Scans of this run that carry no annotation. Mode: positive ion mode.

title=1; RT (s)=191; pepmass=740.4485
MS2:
110.0754/83  177.1104/42  257.0268/60  263.9466/73  292.9226/61  296.1436/45
407.4384/46  415.2550/43  423.8639/65  424.1179/41  441.2753/49  442.2036/51
449.1660/42  452.1117/65  467.7556/44  471.1903/82  478.2636/45  488.4691/76
519.0994/55  519.1353/70  541.3307/61  554.0748/39  559.7795/49  574.7771/71
577.6062/70  581.3798/68  613.8083/74  626.7520/52  629.2516/55  660.0943/69
673.9232/52  686.8190/84  697.5060/42  708.5026/100  726.6812/42  738.3278/41
END

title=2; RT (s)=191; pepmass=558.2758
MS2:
86.0967/67  160.1003/65  224.0950/50  239.0638/70  263.1006/54  265.1339/50
268.1285/77  293.1435/55  294.1280/75  325.2271/55  333.0683/57  355.1123/49
363.1613/51  366.0607/49  373.0942/57  376.1256/67  381.1348/49  385.0826/52
403.2047/57  403.7074/63  408.2607/48  408.7951/72  415.2226/62  417.2301/64
423.0917/49  424.0383/62  432.0117/86  432.6551/64  468.1312/64  473.1802/79
481.1961/78  501.2556/51  517.4824/70  518.9865/72  537.3269/54  541.2533/100
END

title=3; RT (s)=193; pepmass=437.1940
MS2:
163.0287/3  181.0342/3  189.0414/10  196.0833/3  207.0515/7  208.0555/3
218.0954/4  225.0657/3  233.0653/17  234.0666/2  240.1053/3  251.0784/25
263.8780/2  277.0937/22  295.1043/4  321.1187/3  326.1400/3  348.1593/3
350.1606/2  365.1466/3  370.1786/7  392.1796/3  392.6835/2  393.1933/4
403.2064/36  403.7033/9  404.2085/10  405.2091/3  406.2167/10  414.1989/100
414.6992/44  415.1989/9  416.1943/3  416.6960/3  419.2250/5  435.2553/13
END

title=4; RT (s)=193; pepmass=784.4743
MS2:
89.0577/21  90.0711/9  117.0800/16  133.0844/100  134.0878/11  171.0670/15
175.0972/14  177.1157/38  178.1183/14  205.1350/17  207.0703/14  213.0852/9
239.1000/10  272.1370/14  279.0884/12  283.1655/10  296.0634/15  323.1282/12
453.2401/9  466.9836/11  472.1111/11  480.1527/11  481.2986/16  594.3560/17
609.3068/15  615.0708/10  618.1991/14  644.2982/14  675.4066/10  683.9185/18
723.9370/10  748.3666/12  764.2372/9  767.4577/45  771.6321/11  781.6218/11
END

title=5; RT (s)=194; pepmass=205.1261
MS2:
114.0442/3  168.9544/2  178.1181/11  184.0702/2  189.1612/2  196.1281/1
197.0954/2  197.1317/2  205.1293/100
END

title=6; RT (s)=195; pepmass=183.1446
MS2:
100.0770/17  154.0507/5  156.1370/100  157.1337/6  157.1564/8  177.9711/8
183.1474/82
END

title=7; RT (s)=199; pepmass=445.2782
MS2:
89.0342/55  103.0100/8  107.0390/9  124.0443/7  131.0338/7  133.0481/100
144.0323/8  166.0444/11  174.0251/10  175.0462/6  177.0604/65  188.0477/38
206.9929/12  210.0582/22  217.0429/8  219.0545/7  221.0778/28  232.0636/14
233.0034/13  239.0808/8  243.0827/8  254.0735/8  265.0902/8  276.0789/12
277.0202/9  283.0931/12  303.0458/7  305.0724/7  327.1098/8  406.1437/7
425.0939/9  428.1420/31  436.6577/7  437.1528/11  439.1325/79
END

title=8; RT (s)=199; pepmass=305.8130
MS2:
89.0326/32  93.0437/39  139.0059/30  172.9979/22  177.0340/34  187.8510/47
188.9914/20  191.0055/31  193.9998/21  196.0286/38  206.9662/19  211.0122/47
214.1004/13  217.0085/40  218.9840/21  224.9995/26  229.0106/46  233.0043/100
240.0438/54  247.1873/29  251.0146/92  260.0372/21  262.0504/37  264.1335/39
267.0184/44  277.0303/22  282.0414/38  289.0263/35  303.0222/24  303.0922/17
END

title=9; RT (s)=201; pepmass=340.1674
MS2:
95.0368/28  122.9751/36  123.0052/25  130.9786/23  158.0294/67  161.9525/22
164.9626/75  180.9367/29  188.9347/33  192.9503/18  199.9833/28  206.9343/19
209.0163/26  224.9395/28  225.9848/17  226.9048/34  226.9887/27  234.0015/20
234.9395/25  239.9752/20  252.9530/24  253.8338/19  264.8386/19  266.9577/26
276.9454/44  277.9960/28  292.9861/30  314.9826/35  320.9388/29  321.1952/21
325.9662/100  326.3084/28  327.9154/30  327.9815/21  335.0291/23  336.7587/19
END

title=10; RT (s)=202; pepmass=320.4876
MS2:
86.0754/33  87.0783/42  89.0330/45  130.0099/48  133.0467/80  134.0512/34
159.0171/35  169.0575/33  182.0631/46  186.9763/35  187.0019/54  188.9846/39
191.0055/31  193.0013/33  195.0233/41  198.9843/27  206.9950/58  214.0641/26
218.0339/26  225.0054/38  228.9762/32  232.9986/26  240.0420/86  259.0179/40
262.0509/78  277.0138/100  279.7612/26  280.8075/30  294.8322/28  303.0983/38
END

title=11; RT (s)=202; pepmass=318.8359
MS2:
89.0368/13  115.0045/7  120.0483/16  126.0211/10  132.0643/9  132.0936/8
133.0699/16  144.9766/9  155.0508/9  161.0234/12  177.0599/10  182.0370/8
182.0629/34  182.0889/8  187.0053/18  188.0118/7  202.0585/8  204.0648/21
206.9952/22  221.8613/9  228.0588/100  228.0952/8  233.9996/7  251.0157/7
260.0204/11  262.0091/15  267.0635/12  272.0734/10  277.0193/7  282.0428/11
284.1140/8  289.0363/9  300.0617/11  304.0362/9  317.0429/7  317.1261/8
END

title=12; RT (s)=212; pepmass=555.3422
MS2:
87.0420/19  89.0579/84  107.0696/32  115.0750/20  117.0897/42  133.0860/100
135.0554/20  158.1183/19  161.1197/26  177.1112/69  186.1178/27  195.0341/18
221.1331/33  227.1136/24  245.0497/20  254.1427/25  276.1617/24  283.1723/55
284.1389/22  287.1686/37  293.1311/21  350.1918/23  351.1884/27  353.8539/27
394.2162/44  400.1888/21  422.3018/19  427.1714/18  511.0843/24  535.3265/19
535.8051/18  546.8358/32  549.3233/81  549.7911/18  553.3168/20  555.3430/22
END

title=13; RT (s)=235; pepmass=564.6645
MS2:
87.0633/5  89.0807/46  102.0910/4  107.0996/4  117.1179/8  124.1094/10
131.1030/11  133.1182/100  135.1337/6  146.1289/9  155.1334/4  158.1350/3
175.1411/6  177.1551/59  178.1576/5  199.1725/14  212.1885/4  221.1900/28
239.2103/9  243.2061/8  265.2238/5  267.2434/5  283.2431/12  307.2469/4
325.2671/4  327.2801/6  328.2888/4  353.3008/4  371.3234/7  415.3476/4
441.3735/5  457.3246/4  459.3876/5  487.4269/5  490.3679/3  503.4301/4
END

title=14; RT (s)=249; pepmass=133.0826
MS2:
86.0946/24  113.9614/27  114.9607/25  115.9668/100  116.1176/4
END

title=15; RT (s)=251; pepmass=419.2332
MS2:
89.0588/64  89.0705/47  102.0664/58  103.0741/98  117.0902/69  133.0851/40
133.1004/43  135.0994/42  147.1033/91  161.1213/45  221.0724/59  235.1588/50
242.1179/63  260.1580/49  263.1815/46  267.0493/42  268.1538/50  271.1389/42
275.1785/53  305.1604/41  317.1927/46  331.6732/51  334.6894/57  336.1392/46
390.2101/38  395.2379/45  408.2293/46  411.2387/42  416.2578/100  416.7329/87
END

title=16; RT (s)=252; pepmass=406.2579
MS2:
79.0228/15  88.0454/14  103.0766/100  117.0889/14  133.0872/75  134.0893/26
134.1220/19  137.0569/15  147.1004/57  161.1131/14  161.1405/18  167.0976/16
175.0973/13  177.1092/34  178.1127/14  191.1271/21  196.1218/17  209.1340/14
215.0822/16  217.1207/18  222.1470/13  234.1756/14  235.1489/18  260.0697/16
283.0749/13  283.1711/21  320.9931/19  321.0278/16  343.1914/16  357.1173/19
368.8760/26  386.3098/17  393.3840/15  403.8759/19  404.2422/19  404.7248/33
END

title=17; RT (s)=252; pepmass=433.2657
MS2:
87.0537/43  89.0581/93  103.0734/41  107.0459/54  117.0866/53  119.0836/53
133.0885/100  147.0917/52  173.1162/35  177.1069/89  177.1837/33  179.1330/53
183.1035/53  189.0423/58  193.0584/43  209.1388/42  221.1350/41  223.0675/37
277.0964/43  284.1897/59  303.1087/38  303.1645/40  304.3357/62  311.1188/40
313.2100/35  314.2119/45  325.9028/33  340.0830/43  352.0070/49  368.8712/38
378.1583/38  387.2351/57  392.0977/56  403.2250/40  415.6678/50  431.0818/40
END

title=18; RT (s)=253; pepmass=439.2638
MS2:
87.0416/8  89.0590/33  103.0750/100  117.0899/33  131.0712/7  133.0863/25
146.0905/8  147.0986/32  161.1148/23  173.1023/7  175.0981/12  177.1111/45
179.1183/11  191.1261/29  202.1198/7  205.1443/9  206.1336/7  221.1353/10
224.1315/11  231.1389/7  235.1525/8  253.1566/8  265.1713/7  283.1534/7
297.1895/9  437.2360/13
END

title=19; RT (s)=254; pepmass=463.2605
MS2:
89.0573/39  101.0610/9  103.0759/100  117.0887/21  129.0912/11  133.0861/66
147.1023/58  161.1147/23  165.1080/9  177.1110/45  178.1141/13  202.1197/16
221.1378/31  224.1343/19  240.1389/9  275.1609/11  277.0984/9  363.1925/10
377.2132/14  446.3210/9  460.2591/12  460.7862/50  461.2627/21  461.6651/9
END

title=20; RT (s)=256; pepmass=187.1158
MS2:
150.9854/17  152.9474/12  161.0923/13  169.1190/5  187.1187/100
END

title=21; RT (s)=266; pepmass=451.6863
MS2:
103.0746/23  104.0798/7  117.0915/9  133.0850/14  173.1136/7  173.1308/6
175.1464/7  177.1109/13  186.9911/16  189.0075/6  189.1211/5  215.1442/6
232.9948/7  233.9985/5  235.1662/7  251.0043/10  275.0054/9  293.0143/18
311.0378/7  317.2103/8  349.0071/17  349.1946/7  367.0159/14  391.0128/6
407.3279/7  409.0212/10  431.1846/34  431.6844/10  432.1902/11  440.1868/100
440.6860/39  441.1958/26  441.6927/8  448.7610/30  449.2629/30  449.7643/9
END

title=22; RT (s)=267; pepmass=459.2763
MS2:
89.0609/32  103.0739/100  117.0902/47  118.0895/14  133.0856/48  134.0882/19
134.1239/7  140.0924/8  147.1007/32  149.1266/7  158.0923/9  161.1157/24
162.1135/8  170.1660/7  173.0939/13  173.1173/11  175.1346/8  177.1120/37
178.1131/12  180.1085/9  191.1327/14  202.1088/8  205.1434/18  219.1193/8
221.1020/8  262.1078/7  270.2369/13  283.1734/7  283.8904/11  339.8988/8
375.1958/9  426.2597/8  456.2666/9  456.7100/8  457.7425/8  459.2830/13
END

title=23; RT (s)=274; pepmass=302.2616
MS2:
82.0756/6  113.0587/15  148.0559/7  150.1348/11  176.0023/7  191.1755/14
200.2018/26  204.0398/12  221.1455/8  221.2230/6  223.1991/8  226.2138/100
227.2171/9  236.2318/6  246.2282/8  264.2317/12  264.7877/2  266.2466/100
267.0403/5  267.2516/18  269.2499/3  272.8124/4  274.0598/6  281.9017/12
284.2235/8  285.1281/11  292.8198/9  299.9004/13
END

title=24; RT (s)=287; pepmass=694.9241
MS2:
87.0439/37  103.0741/41  117.0908/61  117.1238/20  131.1055/19  133.0836/43
147.1010/16  175.1305/18  184.0702/19  191.1205/22  219.1579/17  259.1457/16
263.1246/17  265.0885/16  268.2618/20  291.0482/17  316.2896/27  336.1771/17
347.1889/17  384.9549/17  387.0734/18  403.2274/18  439.7504/16  498.3377/23
535.4548/17  568.9592/20  569.4462/18  572.9661/22  573.2357/21  573.6522/17
587.3953/18  598.4290/18  674.3934/21  692.9778/22  693.3881/19  694.9312/100
END

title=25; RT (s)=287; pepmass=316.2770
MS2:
95.0856/2  197.1896/7  214.2149/5  248.2390/3  250.2504/17  251.2545/3
260.2356/4  262.2511/3  263.2334/3  278.2467/6  280.2618/100  281.2650/23
298.2725/24  299.2728/5
END

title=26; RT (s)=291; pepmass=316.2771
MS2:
91.0526/6  101.0193/10  103.0750/13  111.0703/11  112.0721/9  194.9026/8
197.1921/19  214.2135/10  215.2184/9  227.2125/8  235.0838/5  235.1539/5
245.1244/7  248.1300/9  248.2492/8  250.2542/51  251.2503/10  255.1226/12
260.2320/12  262.2564/5  269.2674/7  272.1536/6  272.2309/5  278.2441/11
279.1067/7  280.2609/100  280.2948/10  281.2682/45  282.2646/6  290.1565/13
298.2731/34  299.2793/9  300.2228/6  300.2817/10  311.0664/7  316.2766/38
END

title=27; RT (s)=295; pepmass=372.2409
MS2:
81.0876/6  103.0754/9  109.0626/5  133.0604/100  133.0857/13  133.1043/5
134.0609/9  147.1026/17  163.1296/6  171.0306/6  183.1750/22  194.1076/7
212.2038/13  231.0862/10  233.0707/8  240.1249/6  240.1959/30  241.2104/10
251.0924/5  260.1893/6  281.8984/6  282.9975/7  283.1640/6  284.1541/5
292.1152/5  297.2141/10  311.8514/6  341.2165/5  342.9505/8  350.8730/8
END

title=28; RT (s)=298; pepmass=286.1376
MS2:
143.0478/19  161.1331/20  173.0579/25  198.9743/28  201.0540/96  202.0487/34
203.9176/21  225.1245/19  226.2151/100  245.0251/14  250.9202/27  260.2660/23
263.1594/19  267.0059/21  283.1454/6
END

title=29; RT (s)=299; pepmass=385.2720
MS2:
133.0844/5  147.0683/4  173.0716/4  186.0885/5  190.2055/2  215.8799/8
226.2165/100  227.2210/5  236.8839/4  240.1998/9  248.9802/5  263.0587/7
269.2151/4  284.2554/3  287.2663/82  288.2678/16  296.2862/5  296.8476/4
297.2470/10  311.1590/2  311.2204/3  329.1595/6  329.2396/5  338.9186/5
367.2575/4  368.2537/34  373.8644/2  378.7180/7
END

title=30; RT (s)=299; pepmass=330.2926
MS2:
95.0832/4  105.0715/4  121.0960/4  123.1163/4  194.1920/4  209.1869/2
211.2027/3  215.1392/4  226.2054/6  228.2282/4  228.8324/4  229.1756/3
231.1099/5  238.0734/3  264.2643/17  265.2743/5  266.2534/4  266.2895/4
270.2783/2  272.0876/3  276.2682/3  276.9118/3  277.2666/2  292.2553/4
293.2587/5  294.2776/100  295.2791/22  296.2803/3  307.8951/3  307.9232/4
309.1559/4  312.2363/3  312.2880/21  312.9280/4  313.2981/3  314.2867/4
END

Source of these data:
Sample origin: Homo sapiens
MS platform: maXis
Preparation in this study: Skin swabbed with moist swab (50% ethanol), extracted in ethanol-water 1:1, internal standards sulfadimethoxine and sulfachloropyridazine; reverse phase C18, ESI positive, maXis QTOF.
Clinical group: healthy
Method: C18 reverse phase, ESI positive, maXis
Extract: ethanol-water 1:1
Material: facial skin swab
Dataset: Shiseido skin samples
Tags: skin, beauty products
